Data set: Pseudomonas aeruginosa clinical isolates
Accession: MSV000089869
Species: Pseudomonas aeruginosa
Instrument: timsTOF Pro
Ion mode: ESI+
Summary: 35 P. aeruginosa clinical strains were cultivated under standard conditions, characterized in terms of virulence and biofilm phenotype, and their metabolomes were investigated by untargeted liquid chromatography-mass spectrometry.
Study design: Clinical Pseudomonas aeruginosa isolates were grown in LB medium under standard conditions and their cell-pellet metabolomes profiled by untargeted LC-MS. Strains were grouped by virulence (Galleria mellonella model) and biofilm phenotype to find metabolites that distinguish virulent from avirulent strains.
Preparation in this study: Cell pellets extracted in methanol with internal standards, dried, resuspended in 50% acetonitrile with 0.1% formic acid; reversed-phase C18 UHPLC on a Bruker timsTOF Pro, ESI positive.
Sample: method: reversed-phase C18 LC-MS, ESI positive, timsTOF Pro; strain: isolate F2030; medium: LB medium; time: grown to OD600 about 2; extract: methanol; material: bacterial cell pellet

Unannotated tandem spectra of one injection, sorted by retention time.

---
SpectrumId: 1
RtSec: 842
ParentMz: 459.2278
ions:
  58.0736: 5
  61.0109: 5
  76.0208: 6
  81.0703: 4
  118.0646: 3
  118.0737: 3
  120.0455: 3
  121.0517: 5
  132.0793: 5
  133.0502: 3
  136.0620: 4
  143.0690: 5
  144.0418: 5
  158.0608: 3
  159.0692: 24
  160.0760: 29
  161.0795: 8
  172.0764: 5
  174.0593: 12
  184.0743: 5
  186.0540: 17
  187.0576: 3
  223.0957: 3
  223.1379: 3
  229.1287: 6
  233.0165: 4
  261.1167: 3
  286.1806: 100
  287.1844: 19
  288.1848: 6
  298.1826: 3
  300.8841: 6
  312.1965: 4
  335.1234: 3
  437.2210: 3
  459.2274: 16

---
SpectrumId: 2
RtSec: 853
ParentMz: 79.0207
ions:
  45.9862: 3
  46.9940: 7
  60.9734: 2
  61.0095: 14
  62.0187: 7
  62.9892: 3
  63.9974: 100
  67.9925: 4
  72.9898: 5
  77.0371: 1
  79.0206: 49

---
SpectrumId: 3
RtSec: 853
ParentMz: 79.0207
ions:
  46.9944: 4
  48.9737: 3
  55.9344: 1
  58.9875: 3
  60.9842: 3
  61.0102: 7
  62.0175: 16
  62.9900: 3
  63.9972: 100
  64.9997: 2
  69.4884: 3
  79.0203: 65

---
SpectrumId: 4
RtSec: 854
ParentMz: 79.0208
ions:
  46.9943: 5
  48.9733: 3
  60.9732: 3
  61.0104: 13
  61.0198: 2
  62.0189: 5
  62.9894: 6
  63.8832: 2
  63.9976: 100
  64.9745: 2
  64.9960: 2
  65.4798: 7
  79.0208: 48

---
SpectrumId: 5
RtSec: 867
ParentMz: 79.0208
ions:
  46.9937: 16
  59.9764: 5
  60.9683: 6
  61.0098: 7
  62.0180: 6
  62.9897: 10
  63.9976: 100
  64.3924: 3
  64.9733: 11
  64.9990: 14
  79.0196: 44

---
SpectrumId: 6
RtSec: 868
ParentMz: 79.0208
ions:
  45.9859: 6
  46.9950: 6
  47.1972: 2
  61.4679: 2
  62.0179: 14
  62.9908: 5
  63.9975: 100
  64.9978: 5
  77.4087: 2
  79.0207: 31

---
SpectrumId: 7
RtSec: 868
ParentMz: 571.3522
ions:
  55.0543: 2
  130.0645: 1
  132.0428: 1
  144.0451: 2
  146.0614: 2
  154.0650: 1
  158.0603: 4
  159.0682: 5
  171.0674: 2
  172.0762: 4
  174.0558: 1
  175.0620: 1
  183.0684: 3
  184.0750: 12
  185.0832: 5
  186.0561: 2
  188.0725: 1
  198.0918: 12
  199.0961: 1
  212.1077: 2
  226.1235: 2
  240.1387: 2
  286.1805: 100
  287.1839: 18
  288.1877: 3

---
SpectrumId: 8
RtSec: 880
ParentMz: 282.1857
ions:
  84.0797: 10
  91.0525: 11
  100.9906: 12
  112.0818: 10
  120.0439: 20
  121.1019: 11
  123.1162: 11
  128.0612: 5
  133.1024: 11
  143.0751: 10
  145.0467: 11
  150.9394: 9
  154.0667: 10
  156.0791: 10
  159.0693: 44
  160.0800: 21
  168.0836: 6
  170.0581: 7
  172.0753: 100
  174.0814: 10
  183.0697: 8
  183.0986: 11
  184.0745: 63
  185.0792: 29
  186.0903: 34
  196.0762: 6
  198.0921: 5
  203.0812: 8
  206.1077: 11
  210.0910: 13
  213.1074: 8
  226.1211: 5
  226.1393: 7
  238.1227: 10
  242.1542: 6
  282.1870: 46

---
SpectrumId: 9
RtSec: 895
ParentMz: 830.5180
ions:
  159.0682: 2
  270.1858: 3
  292.1680: 100
  293.1726: 17
  294.1847: 17
  295.1859: 2
  310.1777: 2
  560.3467: 1
  561.3451: 3

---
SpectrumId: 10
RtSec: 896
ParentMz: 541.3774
ions:
  130.0651: 1
  145.0524: 1
  158.0603: 1
  159.0682: 30
  160.0717: 4
  168.0808: 6
  169.0835: 1
  170.0596: 2
  172.0756: 19
  173.0809: 4
  184.0760: 49
  185.0826: 28
  186.0894: 9
  187.0929: 1
  198.0914: 4
  199.0955: 2
  270.1855: 100
  271.1894: 27
  272.2009: 72
  273.2044: 10

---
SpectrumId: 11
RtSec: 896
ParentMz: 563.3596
ions:
  130.9347: 2
  149.0200: 2
  156.9553: 1
  158.9632: 3
  172.9752: 1
  174.0791: 3
  175.1101: 2
  179.0478: 2
  208.8975: 2
  225.9372: 1
  270.1867: 1
  272.2033: 2
  273.2098: 2
  275.2072: 2
  288.1938: 3
  289.1357: 2
  292.1676: 100
  292.2126: 1
  292.9152: 2
  293.1715: 30
  294.1828: 91
  294.3202: 1
  295.0897: 1
  295.1876: 12
  296.1916: 1
  300.1560: 1
  303.0449: 1
  310.1753: 4
  311.1797: 3
  312.1916: 2
  505.1421: 1
  554.2498: 2
  561.3958: 1

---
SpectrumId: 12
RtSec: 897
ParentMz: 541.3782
ions:
  130.0652: 1
  158.0597: 1
  159.0681: 36
  160.0730: 4
  168.0809: 5
  172.0759: 19
  173.0823: 3
  184.0759: 33
  185.0831: 20
  186.0901: 7
  198.0914: 2
  270.1855: 69
  271.1889: 16
  272.2011: 100
  273.2045: 10

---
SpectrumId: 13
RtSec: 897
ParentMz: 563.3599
ions:
  90.9764: 4
  131.0688: 1
  147.0635: 2
  159.0664: 1
  173.0798: 3
  213.9700: 1
  229.1499: 2
  270.1867: 1
  272.2010: 4
  273.2042: 1
  288.1985: 1
  288.9228: 1
  289.1994: 2
  290.2029: 2
  292.1675: 80
  293.1724: 13
  294.1827: 100
  295.1867: 17
  297.7532: 1
  312.1963: 1
  336.8704: 1
  361.8527: 1
  370.8859: 2

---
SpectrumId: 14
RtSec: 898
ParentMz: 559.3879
ions:
  130.0658: 1
  144.0444: 1
  145.0489: 1
  158.0608: 3
  159.0679: 51
  160.0708: 6
  162.0538: 2
  163.0599: 1
  172.0755: 19
  173.0801: 3
  175.0626: 1
  184.0757: 11
  185.0836: 7
  186.0914: 10
  198.0895: 1
  200.1092: 1
  242.1543: 1
  270.1857: 21
  271.1903: 9
  272.2009: 100
  273.2040: 23
  274.2047: 1
  288.1965: 51
  289.2009: 10
  292.1670: 5

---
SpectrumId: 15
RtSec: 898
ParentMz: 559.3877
ions:
  130.0650: 3
  144.0444: 3
  158.0598: 2
  159.0681: 47
  160.0729: 7
  162.0541: 3
  172.0757: 17
  173.0819: 4
  184.0759: 7
  185.0839: 4
  186.0910: 8
  187.0945: 1
  214.1248: 2
  270.1853: 13
  271.1895: 5
  272.2012: 100
  273.2046: 18
  288.1962: 57
  289.2001: 11
  292.1670: 4

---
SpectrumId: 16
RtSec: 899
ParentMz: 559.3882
ions:
  120.0439: 1
  130.0655: 2
  144.0443: 2
  158.0600: 3
  159.0681: 48
  160.0715: 8
  162.0562: 2
  172.0759: 18
  173.0813: 4
  175.0628: 1
  184.0761: 4
  185.0835: 3
  186.0912: 8
  187.0946: 1
  214.1216: 1
  242.1537: 1
  270.1859: 12
  271.1890: 6
  272.2013: 100
  273.2039: 13
  274.2077: 1
  288.1964: 45
  289.2003: 11
  292.1674: 1

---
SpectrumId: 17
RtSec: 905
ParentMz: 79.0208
ions:
  46.9931: 26
  47.9654: 11
  48.9751: 9
  49.9861: 9
  61.0104: 11
  62.0171: 32
  63.9976: 100
  67.9917: 10
  79.0207: 13

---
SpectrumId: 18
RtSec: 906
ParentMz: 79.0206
ions:
  46.9935: 2
  48.9725: 2
  54.4974: 1
  61.0094: 13
  62.0202: 6
  63.9973: 100
  65.0040: 2
  72.9886: 2
  79.0204: 33

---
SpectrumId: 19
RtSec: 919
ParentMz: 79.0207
ions:
  46.9927: 1
  48.9748: 6
  58.9875: 4
  61.0106: 15
  62.0183: 3
  62.9902: 4
  63.9972: 100
  64.9685: 2
  79.0205: 49

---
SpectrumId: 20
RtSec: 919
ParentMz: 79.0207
ions:
  46.9945: 10
  48.9739: 11
  61.0099: 4
  62.0159: 1
  62.9883: 2
  63.9975: 100
  72.9893: 3
  79.0202: 44

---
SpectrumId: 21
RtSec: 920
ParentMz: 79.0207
ions:
  46.9951: 18
  48.9740: 8
  50.9709: 8
  59.9668: 4
  61.0108: 23
  62.9905: 5
  63.9967: 100
  64.8396: 3
  69.9874: 9
  71.4899: 10
  79.0211: 48

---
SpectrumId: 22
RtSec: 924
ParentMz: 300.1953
ions:
  55.0552: 7
  62.9819: 7
  85.0642: 7
  92.0660: 8
  116.0487: 8
  120.0881: 9
  128.0507: 3
  130.0665: 14
  142.9382: 7
  144.0832: 7
  149.0161: 6
  156.0840: 9
  158.0603: 18
  159.0669: 12
  160.0733: 6
  162.0555: 5
  170.0972: 7
  172.0762: 15
  180.0793: 6
  183.0708: 21
  184.0763: 21
  185.0827: 13
  198.0880: 16
  199.0950: 14
  202.0911: 8
  210.0907: 10
  240.1026: 7
  240.1266: 4
  254.1563: 4
  259.1414: 3
  274.1276: 6
  300.1961: 100

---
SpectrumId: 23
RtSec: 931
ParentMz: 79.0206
ions:
  46.9943: 21
  48.9745: 8
  60.4808: 14
  61.0100: 5
  62.9892: 19
  63.9972: 100
  65.4786: 10
  77.0382: 9
  79.0205: 59

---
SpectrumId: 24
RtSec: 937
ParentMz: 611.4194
ions:
  55.0175: 2
  55.0523: 1
  130.0645: 4
  132.0437: 4
  144.0435: 2
  145.0507: 2
  146.0599: 2
  147.0614: 3
  158.0607: 8
  159.0684: 52
  160.0749: 9
  161.0778: 4
  162.0558: 2
  172.0757: 37
  173.0815: 6
  174.0554: 2
  175.0632: 7
  184.0767: 4
  185.0780: 2
  186.0936: 4
  196.9445: 1
  198.0927: 6
  212.1058: 3
  214.1206: 3
  224.1078: 1
  296.2005: 3
  298.2165: 100
  299.1850: 1
  299.2194: 20
  300.2231: 3
  303.0818: 1
  314.2122: 64
  315.2144: 19
  316.2192: 3
  349.6607: 1
  424.9883: 1

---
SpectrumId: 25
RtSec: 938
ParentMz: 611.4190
ions:
  55.0537: 4
  56.0564: 1
  81.0693: 2
  95.0899: 2
  130.0642: 2
  144.0816: 2
  145.0504: 3
  158.0596: 12
  159.0680: 51
  160.0738: 6
  162.0541: 3
  172.0755: 47
  173.0842: 7
  174.0543: 1
  175.0629: 8
  176.0685: 1
  180.0753: 1
  183.0668: 2
  184.0761: 8
  185.0829: 5
  186.0926: 2
  187.0913: 2
  188.0710: 3
  198.0896: 6
  199.0980: 2
  200.1078: 2
  212.1091: 6
  213.1129: 2
  216.1014: 3
  270.2182: 1
  296.2033: 2
  298.2168: 100
  299.2204: 18
  300.2246: 2
  314.2112: 60
  315.2153: 16

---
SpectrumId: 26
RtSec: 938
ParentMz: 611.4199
ions:
  55.0539: 3
  67.0535: 3
  83.0867: 1
  128.0521: 1
  130.0650: 5
  132.0459: 3
  144.0443: 4
  145.0479: 1
  146.0574: 2
  158.0608: 9
  159.0681: 48
  160.0718: 8
  161.0793: 2
  162.0547: 2
  168.0812: 1
  172.0764: 48
  173.0842: 7
  174.0916: 1
  175.0638: 4
  183.0680: 2
  184.0766: 8
  185.0848: 1
  186.0903: 4
  188.0716: 3
  198.0900: 3
  211.0963: 2
  212.1089: 3
  216.1023: 2
  226.1196: 1
  296.1985: 1
  298.2167: 100
  299.2185: 20
  300.2212: 4
  314.2119: 55
  315.0962: 1
  315.2157: 12

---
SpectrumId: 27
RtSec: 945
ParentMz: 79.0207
ions:
  45.9789: 3
  46.9938: 3
  61.0102: 12
  62.0177: 9
  62.9888: 7
  63.9974: 100
  79.0205: 52

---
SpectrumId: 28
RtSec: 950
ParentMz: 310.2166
ions:
  70.0635: 15
  91.0554: 15
  95.0494: 13
  103.0522: 16
  116.0519: 10
  128.0627: 6
  130.0638: 10
  144.0460: 20
  145.0534: 9
  154.0650: 15
  155.0735: 7
  159.0681: 47
  160.0755: 42
  172.0753: 40
  176.0683: 8
  183.0666: 8
  184.0772: 41
  196.0741: 21
  198.0895: 7
  200.1105: 7
  208.0747: 12
  208.9411: 6
  209.0881: 10
  210.0916: 35
  212.1106: 9
  224.1074: 12
  240.1415: 6
  253.1481: 14
  259.1751: 10
  268.1733: 9
  270.1479: 9
  310.2185: 100

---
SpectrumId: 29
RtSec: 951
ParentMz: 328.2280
ions:
  70.0639: 18
  77.0083: 22
  77.0366: 15
  77.0578: 5
  80.9731: 16
  86.1004: 12
  97.1024: 12
  98.9836: 29
  120.0469: 17
  144.0820: 18
  146.0612: 16
  158.0599: 36
  170.0606: 11
  172.0769: 85
  173.0806: 21
  176.0706: 10
  176.9886: 10
  180.0792: 13
  183.0712: 9
  185.1663: 10
  186.0904: 22
  188.0710: 10
  189.0743: 12
  211.1010: 8
  236.9108: 15
  258.9206: 7
  269.1297: 12
  328.2298: 100

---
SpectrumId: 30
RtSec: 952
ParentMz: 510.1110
ions:
  57.0679: 15
  70.0648: 9
  80.9478: 22
  117.0526: 13
  120.0456: 38
  139.1196: 12
  158.0603: 10
  162.0542: 16
  168.0448: 9
  172.8866: 8
  178.0303: 12
  180.1019: 13
  184.0271: 17
  185.0331: 8
  185.1169: 11
  186.0553: 67
  187.0604: 12
  196.0375: 11
  201.9975: 9
  202.0321: 21
  204.0115: 9
  217.1273: 11
  230.0210: 7
  231.0325: 9
  287.1668: 10
  288.8558: 7
  298.0777: 8
  304.8933: 9
  307.0545: 15
  316.0806: 8
  337.9795: 9
  349.0643: 100
  350.0645: 33
  351.0564: 17
  351.0749: 11
  383.2560: 10

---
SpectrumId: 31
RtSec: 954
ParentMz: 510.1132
ions:
  90.9763: 13
  97.0439: 11
  103.0201: 11
  115.0566: 12
  120.0455: 81
  130.0643: 24
  138.0108: 10
  146.0272: 11
  162.0558: 23
  168.0453: 8
  173.0265: 8
  175.0501: 14
  176.0158: 7
  184.0232: 10
  185.9942: 10
  186.0543: 36
  187.0370: 11
  187.0597: 9
  196.9390: 6
  213.0991: 31
  230.0273: 40
  231.0277: 10
  255.0916: 14
  258.1848: 10
  288.9245: 10
  289.1590: 9
  300.2293: 10
  310.2346: 11
  327.1130: 9
  339.2879: 7
  349.0661: 100
  350.0711: 15
  380.1967: 14
  418.8249: 9
  464.2805: 7
  492.0999: 9

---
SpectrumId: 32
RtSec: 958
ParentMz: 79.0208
ions:
  45.9852: 4
  47.9661: 3
  48.9740: 10
  62.0196: 11
  63.9968: 100
  79.0217: 24

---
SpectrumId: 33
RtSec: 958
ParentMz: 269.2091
ions:
  94.0644: 8
  129.0688: 9
  130.0681: 11
  131.0710: 4
  135.0039: 8
  144.0813: 5
  145.0516: 13
  159.0708: 24
  167.0613: 5
  168.0827: 21
  170.0641: 10
  183.0685: 18
  184.0757: 100
  185.0829: 5
  186.0911: 5
  198.0943: 12
  241.0710: 8

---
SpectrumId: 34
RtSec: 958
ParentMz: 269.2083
ions:
  57.0676: 9
  68.0124: 18
  79.0515: 7
  80.9508: 11
  82.9437: 7
  104.0584: 7
  116.0475: 9
  120.0453: 9
  123.0829: 16
  126.0707: 14
  130.0662: 9
  148.9983: 9
  154.0661: 10
  154.9407: 12
  156.0809: 9
  159.0670: 13
  159.1022: 4
  168.0793: 11
  170.0581: 12
  172.0752: 22
  181.0813: 12
  183.0676: 18
  183.8822: 5
  184.0780: 100
  185.0825: 13
  185.0939: 7
  186.0905: 9
  198.0927: 10
  269.2121: 20

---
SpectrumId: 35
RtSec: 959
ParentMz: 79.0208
ions:
  46.9940: 5
  47.9644: 4
  48.9743: 2
  60.9727: 6
  61.0108: 9
  62.0177: 11
  63.9971: 100
  64.9675: 4
  64.9999: 4
  65.4784: 6
  79.0210: 50

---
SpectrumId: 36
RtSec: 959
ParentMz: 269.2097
ions:
  84.0438: 7
  116.0541: 11
  119.0361: 8
  128.0645: 10
  129.0722: 15
  130.0654: 20
  145.0535: 16
  155.0757: 10
  156.0865: 12
  158.0633: 4
  159.0695: 21
  168.0819: 14
  170.0587: 13
  172.0736: 9
  173.0830: 4
  183.0674: 23
  183.8357: 6
  184.0767: 100
  185.0825: 32
  186.0883: 7
  186.1152: 4
  198.0915: 6
  269.2085: 17

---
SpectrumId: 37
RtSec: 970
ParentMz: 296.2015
ions:
  65.0377: 2
  90.9764: 6
  105.0338: 6
  117.0706: 3
  125.0239: 2
  130.0656: 4
  144.0441: 3
  145.0529: 9
  146.0546: 3
  154.0651: 5
  155.0719: 3
  158.0624: 3
  159.0682: 16
  160.0705: 3
  167.0727: 5
  167.1138: 2
  168.0801: 2
  170.0603: 3
  172.0757: 10
  179.0730: 2
  181.0992: 2
  183.0681: 14
  184.0747: 14
  186.1232: 2
  192.0785: 2
  193.0856: 2
  195.0686: 3
  196.0747: 14
  197.0808: 2
  198.0926: 3
  209.0862: 2
  210.0914: 39
  211.0957: 9
  212.1086: 2
  224.1076: 3
  296.2014: 100

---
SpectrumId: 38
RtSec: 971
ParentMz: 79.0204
ions:
  45.9875: 3
  46.9926: 11
  48.9750: 11
  59.9776: 8
  63.9971: 100
  79.0206: 24

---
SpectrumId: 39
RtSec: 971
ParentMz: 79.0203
ions:
  46.9949: 16
  60.9734: 13
  62.0181: 12
  62.9898: 11
  63.9970: 100
  79.0197: 28

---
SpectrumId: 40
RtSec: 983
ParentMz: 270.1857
ions:
  67.0531: 11
  80.9477: 7
  91.0565: 8
  127.0542: 9
  127.9706: 6
  129.0688: 8
  135.1209: 11
  155.0625: 7
  159.0678: 28
  168.0805: 17
  175.0612: 4
  183.0676: 8
  184.0752: 38
  185.0788: 34
  198.0959: 7
  210.0887: 6
  270.1856: 100
